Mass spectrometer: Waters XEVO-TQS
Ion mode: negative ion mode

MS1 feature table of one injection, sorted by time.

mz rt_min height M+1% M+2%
246.841 4.93 2.2e6 - -
328.483 4.93 1.6e6 - -
231.216 4.96 8.1e6 - -
213.222 4.96 3.0e6 - -
221.611 4.96 2.7e6 - -
333.157 4.96 2.6e6 - -
182.676 4.96 2.4e6 - -
322.464 4.96 2.2e6 - -
160.006 4.96 2.1e6 - -
326.754 4.96 2.0e6 - -
157.060 4.96 1.9e6 - -
224.300 4.96 1.8e6 - -
334.310 5.00 3.6e6 - -
276.937 5.00 2.3e6 - -
276.617 5.00 2.2e6 - -
257.214 5.00 1.6e6 - -
230.192 5.03 3.4e6 - -
202.912 5.03 2.9e6 - -
225.901 5.03 2.4e6 - -
328.931 5.03 1.7e6 - -
226.542 5.06 2.7e6 - -
276.425 5.06 2.2e6 - -
189.016 5.06 1.7e6 - -
234.226 5.10 8.2e6 - -
232.177 5.10 4.8e6 - -
278.858 5.10 1.9e6 - -
160.134 5.13 2.5e6 - -
255.037 5.13 2.3e6 - -
159.878 5.17 2.3e6 - -
203.168 5.17 2.2e6 - -
213.286 5.17 2.2e6 - -
255.165 5.17 1.8e6 - -
276.553 5.17 1.7e6 - -
135.351 5.20 8.2e6 - -
58.434 5.20 7.3e6 - -
237.171 5.20 6.6e6 - -
233.329 5.20 6.5e6 - -
58.370 5.20 5.7e6 - -
182.740 5.20 2.7e6 - -
322.656 5.20 2.7e6 - -
